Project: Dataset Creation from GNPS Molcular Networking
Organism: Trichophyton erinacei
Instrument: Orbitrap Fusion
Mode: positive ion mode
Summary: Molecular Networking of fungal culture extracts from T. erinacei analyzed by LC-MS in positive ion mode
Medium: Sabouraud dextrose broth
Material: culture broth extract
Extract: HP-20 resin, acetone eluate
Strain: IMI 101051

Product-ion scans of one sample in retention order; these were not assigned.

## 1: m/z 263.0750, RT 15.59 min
206.105,100 / 235.097,61 / 207.119,60 /
221.098,18 / 236.085,17 / 208.064,13 /
234.138,13 / 217.099,11 / 205.074,10 /
180.077,7 / 233.123,6 / 245.055,6 /
218.126,4 / 193.074,3

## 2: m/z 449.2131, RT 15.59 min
318.133,100 / 279.199,93 / 171.049,27 /
431.262,20 / 403.193,19 / 319.092,18 /
280.161,16 / 336.127,14 / 290.163,7 /
432.183,4 / 337.194,4 / 205.033,4 /
404.129,3 / 143.102,3

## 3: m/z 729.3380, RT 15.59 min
711.334,100 / 701.322,25 / 712.371,25 /
702.312,11 / 601.248,5 / 616.280,4 /
559.270,4 / 514.180,3 / 602.336,3 /
488.266,3 / 684.228,3 / 583.324,2 /
599.211,2 / 713.274,2

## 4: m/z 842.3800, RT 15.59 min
824.375,100 / 564.287,55 / 825.423,33 /
565.246,20 / 814.373,13 / 711.344,13 /
815.336,12 / 730.304,10 / 797.275,10 /
729.119,9 / 485.142,9 / 823.348,8 /
331.056,8 / 807.266,7

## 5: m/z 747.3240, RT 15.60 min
719.329,100 / 634.251,57 / 729.329,55 /
650.383,44 / 720.259,29 / 730.223,24 /
649.277,21 / 728.292,19 / 678.419,17 /
635.338,16 / 577.161,15 / 651.336,14 /
737.398,13 / 633.208,11

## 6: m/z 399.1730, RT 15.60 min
284.108,100 / 286.137,69 / 171.077,68 /
371.133,57 / 256.167,23 / 143.064,18 /
229.026,15 / 285.033,15 / 286.979,12 /
353.274,12 / 327.207,10 / 372.080,7 /
268.132,6 / 172.210,4

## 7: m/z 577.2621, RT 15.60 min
549.278,100 / 478.207,39 / 550.323,19 /
479.188,14 / 381.226,7 / 464.213,3 /
558.075,3 / 407.198,3 / 548.114,2 /
559.206,2 / 477.408,2 / 463.138,2 /
430.410,2 / 462.093,1

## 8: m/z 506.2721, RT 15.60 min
431.216,100 / 318.154,63 / 403.222,53 /
432.197,19 / 404.148,10 / 319.129,9 /
171.068,7 / 488.229,6 / 261.195,5 /
336.143,4 / 337.123,2 / 233.015,2 /
393.097,2 / 429.790,1

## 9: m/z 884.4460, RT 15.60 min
866.385,100 / 856.431,63 / 867.398,31 /
771.377,24 / 753.316,14 / 857.410,13 /
714.405,13 / 839.408,9 / 669.339,9 /
782.403,9 / 601.303,7 / 573.255,6 /
772.380,5 / 567.342,5

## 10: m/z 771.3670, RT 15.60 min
753.337,100 / 743.349,40 / 754.342,33 /
744.382,20 / 601.249,15 / 658.204,15 /
659.353,6 / 602.302,5 / 640.430,5 /
657.254,4 / 556.235,4 / 669.460,4 /
573.263,4 / 488.212,4

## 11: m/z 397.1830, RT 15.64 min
281.155,100 / 379.183,29 / 282.101,18 /
305.169,17 / 203.114,15 / 380.121,10 /
369.138,7 / 265.135,7 / 191.094,6 /
378.202,4 / 319.114,3 / 368.237,3 /
306.178,3 / 370.206,3

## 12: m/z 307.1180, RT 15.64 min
191.037,100 / 289.154,21 / 192.008,18 /
288.298,3 / 277.965,3 / 203.003,2 /
261.003,2 / 290.056,2 / 243.135,2 /
145.936,2 / 258.991,2 / 214.085,1 /
99.024,1 / 234.210,1

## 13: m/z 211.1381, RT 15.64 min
193.082,100 / 169.102,67 / 167.065,14 /
194.081,12 / 170.126,8 / 195.018,3 /
206.097,2 / 184.945,2 / 205.149,2 /
183.136,1

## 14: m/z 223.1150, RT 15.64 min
167.082,100 / 194.998,33 / 185.108,16 /
168.064,12 / 206.097,9 / 205.111,7 /
196.088,5 / 186.033,4 / 213.064,4 /
194.251,3 / 168.971,2 / 207.089,2

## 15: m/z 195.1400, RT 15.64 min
167.063,100 / 192.082,27 / 185.058,19 /
191.055,15 / 168.012,8 / 166.075,6 /
193.020,6 / 138.071,3 / 169.082,3 /
108.970,2 / 178.981,1 / 185.961,1

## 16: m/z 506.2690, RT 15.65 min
431.179,100 / 403.219,47 / 318.154,44 /
432.279,16 / 404.157,12 / 336.153,9 /
319.061,9 / 261.196,6 / 233.133,5 /
488.199,4 / 170.998,4 / 430.321,3 /
393.137,2 / 489.280,2

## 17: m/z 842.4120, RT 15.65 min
824.386,100 / 814.414,38 / 825.343,38 /
714.351,16 / 729.317,15 / 815.443,13 /
627.266,11 / 730.255,7 / 797.466,7 /
601.286,7 / 711.351,7 / 559.226,6 /
740.311,6 / 715.312,6

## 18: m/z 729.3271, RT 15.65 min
711.317,100 / 701.331,44 / 712.254,43 /
616.275,11 / 702.331,8 / 710.336,5 /
514.456,5 / 488.229,5 / 684.264,5 /
601.207,4 / 617.164,3 / 700.389,3 /
559.178,3 / 582.270,3

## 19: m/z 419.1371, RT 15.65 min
345.090,100 / 372.198,89 / 400.157,76 /
401.119,71 / 303.066,70 / 301.123,62 /
359.114,34 / 390.106,22 / 347.096,18 /
389.067,18 / 375.091,18 / 251.923,17 /
373.103,16 / 287.087,11

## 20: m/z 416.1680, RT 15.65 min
388.132,100 / 287.135,80 / 387.161,72 /
259.076,56 / 399.177,51 / 371.186,45 /
397.159,45 / 398.228,40 / 304.120,21 /
372.804,18 / 389.084,18 / 369.127,11 /
288.163,11 / 359.285,11

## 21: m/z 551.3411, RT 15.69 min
533.299,100 / 534.352,49 / 532.298,15 /
523.233,8 / 515.319,5 / 505.126,5 /
522.201,5 / 439.197,3 / 453.237,3 /
524.360,3 / 436.283,3 / 506.117,3 /
516.470,3 / 478.151,2

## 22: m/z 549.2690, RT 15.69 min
531.252,100 / 521.238,52 / 532.147,51 /
522.277,28 / 533.149,20 / 504.237,16 /
501.138,13 / 506.161,11 / 505.259,10 /
503.303,9 / 513.415,8 / 395.224,8 /
478.033,7 / 394.153,6

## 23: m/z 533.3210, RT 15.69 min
515.348,100 / 516.251,45 / 447.140,13 /
506.133,11 / 488.006,10 / 363.115,10 /
437.476,7 / 497.863,6 / 433.363,5 /
302.028,4 / 425.411,4 / 369.141,4 /
489.226,4 / 518.490,4

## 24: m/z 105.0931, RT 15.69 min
79.039,100 / 77.135,12

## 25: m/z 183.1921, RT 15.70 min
155.062,100 / 138.134,93 / 156.120,14 /
167.109,12 / 127.055,10 / 169.089,6 /
70.037,6 / 117.158,5 / 141.099,4 /
84.019,3 / 86.000,2 / 166.034,2 /
126.138,2 / 106.125,1

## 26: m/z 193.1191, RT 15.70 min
175.148,100 / 105.039,31 / 164.994,24 /
107.083,17 / 152.126,15 / 132.950,14 /
70.036,12 / 164.073,10 / 148.084,6 /
118.982,5 / 87.078,5 / 138.030,4 /
133.858,4 / 151.003,4

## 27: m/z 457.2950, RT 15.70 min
439.344,100 / 421.328,28 / 440.225,20 /
438.225,13 / 371.263,12 / 430.228,10 /
429.162,9 / 411.210,7 / 297.110,5 /
341.216,5 / 412.163,4 / 287.151,4 /
344.073,4 / 410.109,4

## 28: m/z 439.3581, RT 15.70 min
421.328,100 / 353.280,28 / 422.311,24 /
201.185,21 / 403.283,13 / 269.197,11 /
215.258,10 / 145.135,8 / 341.266,8 /
335.276,7 / 159.037,7 / 187.214,6 /
411.196,6 / 285.249,6

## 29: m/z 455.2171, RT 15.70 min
437.248,100 / 438.153,78 / 427.205,47 /
410.197,40 / 428.184,32 / 312.128,31 /
297.065,18 / 343.199,17 / 291.089,15 /
409.174,14 / 419.331,13 / 342.220,12 /
401.222,12 / 411.335,11

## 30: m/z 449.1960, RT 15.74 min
279.157,100 / 318.128,96 / 171.023,31 /
336.193,20 / 431.217,19 / 403.227,17 /
319.037,14 / 280.155,11 / 290.080,9 /
143.035,5 / 432.199,4 / 205.043,3 /
404.180,3 / 337.122,3

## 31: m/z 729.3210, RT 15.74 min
711.299,100 / 712.313,26 / 701.352,25 /
702.347,9 / 601.294,7 / 684.287,5 /
616.165,5 / 559.335,5 / 514.286,4 /
627.287,3 / 602.321,3 / 598.299,3 /
658.156,2 / 318.130,2

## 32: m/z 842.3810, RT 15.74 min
824.425,100 / 564.239,84 / 825.516,47 /
814.279,27 / 565.327,23 / 729.313,21 /
797.379,19 / 359.109,19 / 739.182,14 /
815.284,13 / 675.267,13 / 628.277,11 /
779.309,10 / 654.317,10

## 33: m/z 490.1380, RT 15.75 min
442.116,100 / 472.173,41 / 444.095,27 /
443.116,22 / 309.110,22 / 327.103,12 /
473.110,11 / 445.137,6 / 471.325,5 /
261.013,4 / 396.039,4 / 310.030,4 /
454.060,3 / 281.119,3

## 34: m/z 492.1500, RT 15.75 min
443.102,100 / 473.136,60 / 445.152,27 /
310.099,18 / 444.168,14 / 474.174,11 /
328.126,7 / 455.180,7 / 309.091,6 /
442.134,4 / 463.224,4 / 397.152,4 /
447.106,4 / 327.079,4

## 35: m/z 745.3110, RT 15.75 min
727.269,100 / 631.271,84 / 728.266,59 /
557.207,35 / 484.312,35 / 603.472,31 /
630.316,31 / 718.391,30 / 717.181,30 /
483.463,23 / 710.236,22 / 697.257,19 /
539.178,17 / 370.263,15

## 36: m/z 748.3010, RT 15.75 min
719.314,100 / 729.268,72 / 730.243,59 /
650.304,44 / 634.256,29 / 720.190,29 /
633.382,24 / 738.490,17 / 606.267,16 /
731.307,15 / 703.314,15 / 616.267,15 /
649.434,15 / 678.257,14

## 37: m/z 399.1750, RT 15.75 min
284.150,100 / 371.135,95 / 171.113,86 /
286.162,56 / 327.267,22 / 256.218,19 /
336.283,14 / 258.118,13 / 143.104,12 /
283.292,11 / 228.012,11 / 183.126,10 /
325.196,9 / 310.190,8

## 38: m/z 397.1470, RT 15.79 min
281.129,100 / 379.198,42 / 369.177,21 /
378.130,20 / 282.062,19 / 305.132,16 /
368.120,15 / 380.124,13 / 203.079,13 /
351.131,10 / 265.105,9 / 191.045,6 /
370.103,6 / 280.164,5

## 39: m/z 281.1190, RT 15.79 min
91.062,100 / 203.110,22 / 254.223,14 /
253.090,8 / 189.065,6 / 92.031,6 /
204.106,5 / 254.825,2 / 256.246,2 /
263.085,2 / 251.860,2 / 235.202,1 /
197.015,1 / 227.033,1

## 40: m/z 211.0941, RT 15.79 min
193.139,100 / 169.115,56 / 167.066,16 /
183.076,15 / 194.047,14 / 170.080,13 /
206.141,4 / 205.109,4 / 184.038,3 /
168.186,3 / 195.004,3 / 184.946,1

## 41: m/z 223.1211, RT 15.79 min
167.093,100 / 195.060,44 / 205.131,15 /
185.032,13 / 196.038,13 / 206.069,11 /
168.021,10 / 194.118,9 / 204.077,6 /
213.165,6 / 178.131,5 / 166.118,3 /
163.145,3 / 135.050,3

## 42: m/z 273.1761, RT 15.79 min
205.062,100 / 217.084,33 / 188.044,28 /
255.186,20 / 206.016,13 / 231.125,4 /
160.041,4 / 162.111,3 / 218.024,3 /
256.164,2 / 189.040,2 / 202.122,1 /
178.131,1

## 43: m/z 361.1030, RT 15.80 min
242.067,100 / 343.174,62 / 214.009,42 /
344.090,26 / 243.016,26 / 260.085,18 /
317.059,9 / 215.025,9 / 316.146,8 /
261.079,7 / 342.203,7 / 333.064,7 /
241.070,6 / 292.134,5

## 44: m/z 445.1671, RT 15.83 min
417.168,100 / 298.125,64 / 400.162,44 /
399.179,29 / 427.153,29 / 314.159,19 /
428.129,12 / 201.144,11 / 229.151,7 /
382.120,6 / 418.258,6 / 299.028,5 /
401.286,4 / 331.992,3

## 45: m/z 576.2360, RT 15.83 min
558.221,100 / 559.240,55 / 548.228,53 /
445.151,38 / 530.242,29 / 540.190,28 /
547.347,27 / 531.259,25 / 549.170,21 /
463.127,21 / 417.177,20 / 557.201,18 /
429.118,18 / 461.212,15

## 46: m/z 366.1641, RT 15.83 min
235.087,100 / 207.107,34 / 348.174,15 /
279.150,4 / 236.035,4 / 320.788,2 /
303.190,2

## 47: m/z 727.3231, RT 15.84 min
598.373,100 / 610.297,32 / 599.348,29 /
709.245,21 / 710.324,18 / 708.396,14 /
699.247,11 / 700.199,11 / 698.338,9 /
445.185,8 / 298.131,8 / 539.190,8 /
611.291,8 / 417.160,8

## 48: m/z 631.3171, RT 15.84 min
603.326,100 / 518.227,55 / 587.303,47 /
602.378,29 / 483.213,27 / 586.273,22 /
604.362,16 / 447.144,15 / 613.319,15 /
614.262,13 / 560.241,10 / 334.165,9 /
445.162,9 / 588.292,9

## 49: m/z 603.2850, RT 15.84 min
586.246,100 / 587.189,40 / 483.190,25 /
518.171,18 / 484.330,16 / 439.167,11 /
585.119,10 / 482.207,10 / 559.171,8 /
474.352,7 / 445.259,7 / 558.453,7 /
400.133,6 / 490.180,6

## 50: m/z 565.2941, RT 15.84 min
452.249,100 / 537.292,55 / 453.203,16 /
538.317,6 / 395.125,6 / 536.249,3 /
463.221,3 / 520.245,3 / 451.425,2 /
367.186,2 / 454.208,1 / 396.101,1

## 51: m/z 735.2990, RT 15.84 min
717.348,100 / 716.387,35 / 718.360,35 /
707.395,34 / 708.233,26 / 659.329,25 /
691.280,22 / 690.253,19 / 699.835,19 /
698.226,17 / 669.193,16 / 621.190,16 /
689.132,15 / 494.180,15

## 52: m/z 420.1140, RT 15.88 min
291.081,100 / 374.093,22 / 292.049,20 /
402.115,8 / 375.064,6 / 247.109,4 /
392.103,3 / 309.106,3 / 401.247,3 /
403.154,2 / 263.065,2 / 373.337,2 /
376.149,1 / 292.962,1

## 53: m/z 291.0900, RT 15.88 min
263.063,100 / 247.098,24 / 281.157,23 /
248.077,4 / 264.026,4 / 282.026,2

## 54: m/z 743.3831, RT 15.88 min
629.273,100 / 482.254,44 / 601.283,43 /
630.334,37 / 369.234,25 / 483.193,14 /
602.301,14 / 725.278,12 / 270.123,12 /
298.219,12 / 454.286,10 / 610.294,8 /
726.264,7 / 370.159,7

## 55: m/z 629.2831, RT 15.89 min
601.291,100 / 482.203,37 / 602.322,16 /
471.276,11 / 584.421,10 / 611.272,8 /
369.254,7 / 481.144,7 / 600.176,6 /
516.148,5 / 445.349,5 / 400.325,5 /
585.253,4 / 454.223,4

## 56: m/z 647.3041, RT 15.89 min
619.281,100 / 534.243,75 / 629.264,75 /
602.182,31 / 620.473,27 / 350.120,22 /
520.212,20 / 489.269,18 / 316.177,15 /
562.015,14 / 549.540,14 / 544.123,12 /
611.341,11 / 630.302,11

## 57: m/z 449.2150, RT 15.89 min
318.094,100 / 279.155,89 / 431.162,22 /
171.124,22 / 403.282,20 / 336.216,15 /
319.127,14 / 280.113,14 / 205.014,6 /
143.069,6 / 290.133,6 / 432.135,5 /
404.244,5 / 234.089,3

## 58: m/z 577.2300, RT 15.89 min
446.137,100 / 449.194,89 / 559.189,36 /
299.147,19 / 447.130,18 / 450.131,16 /
418.198,12 / 560.265,6 / 558.260,6 /
428.140,5 / 271.141,5 / 531.312,3 /
318.107,2 / 445.378,2

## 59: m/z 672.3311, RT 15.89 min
654.305,100 / 644.316,67 / 559.209,39 /
655.255,30 / 544.231,12 / 645.428,12 /
560.265,11 / 627.265,10 / 431.256,9 /
643.425,8 / 457.339,8 / 601.214,7 /
628.301,7 / 514.307,6

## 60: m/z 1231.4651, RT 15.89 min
1213.457,100 / 1214.461,46 / 1118.364,14 /
1195.495,14 / 1203.460,13 / 1100.373,10 /
778.361,9 / 948.333,7 / 835.371,6 /
817.291,5 / 1004.342,5 / 606.207,5 /
1061.272,5 / 1196.503,5

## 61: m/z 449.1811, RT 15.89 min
279.110,100 / 318.119,93 / 403.279,22 /
431.212,21 / 280.183,20 / 171.055,20 /
336.118,19 / 319.162,8 / 205.074,5 /
346.081,4 / 337.322,4 / 177.042,4 /
143.068,3 / 290.142,3

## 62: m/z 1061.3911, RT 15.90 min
1043.345,100 / 1044.407,52 / 1025.339,15 /
930.593,8 / 891.363,7 / 1042.376,6 /
873.225,5 / 964.267,5 / 721.284,5 /
946.408,5 / 948.544,5 / 1034.483,4 /
722.270,4 / 1016.383,4

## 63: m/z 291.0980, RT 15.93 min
263.085,100 / 281.071,21 / 247.143,10 /
264.052,9 / 248.077,3 / 282.022,2

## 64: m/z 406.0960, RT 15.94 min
291.083,100 / 247.118,19 / 292.099,17 /
378.119,7 / 388.102,6 / 387.212,5 /
377.197,5 / 275.093,4 / 362.073,3 /
248.077,3 / 360.110,2 / 359.169,2 /
316.009,2 / 389.005,2

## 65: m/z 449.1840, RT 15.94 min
318.120,100 / 279.153,84 / 171.062,23 /
319.029,18 / 336.169,18 / 431.222,16 /
280.157,12 / 403.177,12 / 273.171,9 /
205.103,5 / 317.371,4 / 432.241,4 /
337.028,3 / 177.027,3

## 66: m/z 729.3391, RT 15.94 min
711.289,100 / 712.274,37 / 701.366,21 /
601.257,17 / 702.309,13 / 616.289,8 /
598.240,6 / 559.208,6 / 627.149,5 /
583.354,5 / 658.417,5 / 602.233,4 /
617.289,4 / 514.245,4

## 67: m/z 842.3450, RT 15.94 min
824.365,100 / 825.261,66 / 564.231,54 /
823.486,30 / 711.409,26 / 813.310,22 /
797.244,17 / 728.410,16 / 781.227,14 /
832.434,13 / 573.360,13 / 796.021,12 /
699.158,12 / 695.321,12

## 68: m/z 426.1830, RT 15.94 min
408.196,100 / 265.087,99 / 407.236,72 /
378.109,62 / 409.184,60 / 398.156,60 /
380.255,59 / 261.127,54 / 295.111,49 /
396.300,44 / 379.232,43 / 231.173,35 /
399.180,35 / 382.188,33

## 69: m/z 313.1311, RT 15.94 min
257.150,100 / 285.109,38 / 258.021,14 /
286.021,6 / 239.049,6 / 256.266,5 /
183.071,5 / 255.044,5 / 295.217,4 /
283.985,3 / 210.157,2 / 267.132,2 /
271.774,2 / 197.141,1

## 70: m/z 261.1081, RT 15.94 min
205.129,100 / 233.089,81 / 203.136,47 /
187.202,22 / 176.129,13 / 175.020,9 /
177.098,8 / 233.959,8 / 204.026,7 /
231.078,6 / 206.130,5 / 247.035,5 /
252.189,5 / 122.108,5

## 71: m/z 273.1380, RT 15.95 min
205.085,100 / 217.079,31 / 255.149,29 /
188.072,21 / 206.035,16 / 256.062,7 /
202.059,6 / 160.105,5 / 188.994,4 /
218.111,4 / 231.157,4 / 162.024,4 /
229.034,4 / 216.193,3

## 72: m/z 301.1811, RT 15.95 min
273.133,100 / 283.198,32 / 274.134,30 /
282.285,27 / 272.155,25 / 284.035,18 /
243.963,16 / 217.087,13 / 216.178,13 /
254.182,13 / 258.210,12 / 229.207,11 /
255.110,11 / 245.158,10

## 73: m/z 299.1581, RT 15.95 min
271.113,100 / 281.150,93 / 253.028,76 /
272.088,55 / 257.087,38 / 282.046,26 /
243.185,20 / 258.107,16 / 263.176,15 /
256.055,14 / 239.276,14 / 199.063,12 /
229.130,11 / 132.966,11

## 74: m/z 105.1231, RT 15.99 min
79.062,100 / 76.960,12

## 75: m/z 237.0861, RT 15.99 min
209.051,100 / 227.059,27 / 209.989,11 /
228.018,4 / 191.178,2

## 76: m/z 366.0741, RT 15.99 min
237.048,100 / 338.124,35 / 348.214,28 /
238.048,22 / 347.216,16 / 337.212,16 /
255.068,16 / 253.094,11 / 209.078,6 /
319.205,6 / 321.284,5 / 330.029,5 /
256.069,5 / 291.189,4

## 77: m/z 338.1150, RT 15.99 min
237.087,100 / 255.068,75 / 254.072,66 /
320.059,20 / 253.091,14 / 292.066,13 /
238.025,12 / 310.036,12 / 293.035,10 /
319.151,10 / 255.971,9 / 309.085,7 /
291.135,7 / 224.113,7

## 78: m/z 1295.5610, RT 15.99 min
1277.552,100 / 1278.528,42 / 1267.520,18 /
1125.496,10 / 884.361,10 / 677.226,9 /
1167.404,9 / 1259.509,7 / 1012.414,7 /
866.296,7 / 640.254,6 / 1149.447,6 /
1164.396,6 / 881.411,5

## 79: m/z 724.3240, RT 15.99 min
706.368,100 / 705.171,63 / 707.405,36 /
611.176,35 / 696.266,28 / 625.860,27 /
695.423,23 / 677.151,21 / 710.403,20 /
641.014,19 / 565.190,18 / 624.262,17 /
429.396,15 / 666.174,15

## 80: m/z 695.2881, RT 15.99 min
677.307,100 / 678.410,25 / 659.243,12 /
567.192,11 / 667.299,8 / 492.201,7 /
620.283,7 / 651.296,5 / 549.067,4 /
624.468,4 / 490.968,4 / 676.194,4 /
649.394,3 / 564.328,3

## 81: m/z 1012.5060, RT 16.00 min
994.462,100 / 995.458,45 / 984.448,18 /
899.404,14 / 881.399,8 / 884.431,7 /
842.458,7 / 985.360,6 / 900.394,5 /
941.411,5 / 866.443,4 / 967.456,4 /
771.362,4 / 882.348,4

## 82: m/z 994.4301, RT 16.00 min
976.482,100 / 966.444,68 / 881.341,56 /
977.468,45 / 967.545,38 / 866.503,29 /
676.333,22 / 882.608,18 / 845.405,18 /
506.211,17 / 476.324,17 / 958.452,16 /
892.462,14 / 675.330,14

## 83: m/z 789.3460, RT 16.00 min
601.289,100 / 602.290,27 / 573.323,27 /
574.273,9 / 488.179,6 / 583.261,6 /
431.210,5 / 403.217,3 / 603.147,3 /
460.270,2 / 771.207,2 / 318.213,2 /
772.174,2 / 489.130,2

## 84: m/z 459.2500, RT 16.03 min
374.158,100 / 375.144,18 / 340.143,10 /
267.207,10 / 295.129,8 / 227.094,8 /
442.155,8 / 346.170,6 / 285.187,5 /
362.145,4 / 414.223,4 / 313.152,3 /
345.178,3 / 244.083,3

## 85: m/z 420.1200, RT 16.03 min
291.076,100 / 374.101,26 / 292.018,25 /
401.268,14 / 402.135,13 / 392.141,10 /
375.111,10 / 403.197,8 / 391.140,7 /
247.181,6 / 292.862,5 / 376.183,4 /
373.312,4 / 393.043,3

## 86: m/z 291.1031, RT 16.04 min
263.059,100 / 247.113,25 / 281.053,22 /
264.047,13 / 262.317,3 / 282.089,3 /
248.196,3 / 273.100,1 / 272.157,1

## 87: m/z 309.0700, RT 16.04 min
291.070,100 / 292.052,16 / 280.108,13 /
251.072,7 / 309.071,6 / 251.950,3 /
281.213,2 / 221.030,2 / 205.042,2 /
249.932,2 / 183.124,2 / 262.895,1 /
264.131,1 / 262.201,1

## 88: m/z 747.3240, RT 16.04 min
719.310,100 / 729.317,56 / 730.232,31 /
650.324,27 / 728.421,27 / 634.325,27 /
649.307,25 / 720.308,23 / 701.270,17 /
678.304,17 / 632.345,15 / 703.276,12 /
702.399,11 / 635.200,11

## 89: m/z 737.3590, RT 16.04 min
550.243,100 / 467.255,91 / 663.330,39 /
720.289,36 / 719.365,33 / 482.264,30 /
468.183,28 / 652.230,27 / 437.237,22 /
385.234,19 / 551.230,19 / 624.366,18 /
664.198,17 / 635.331,15

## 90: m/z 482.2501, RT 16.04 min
454.238,100 / 436.182,49 / 367.205,36 /
464.248,35 / 455.282,28 / 437.286,27 /
369.134,26 / 323.121,9 / 284.200,8 /
340.216,8 / 453.386,7 / 368.123,7 /
339.255,6 / 197.054,5

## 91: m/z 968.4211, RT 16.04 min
950.356,100 / 520.258,96 / 449.231,84 /
837.321,41 / 951.390,39 / 819.264,21 /
521.258,20 / 450.218,17 / 690.314,14 /
809.342,14 / 502.275,14 / 838.318,12 /
577.247,9 / 492.255,8
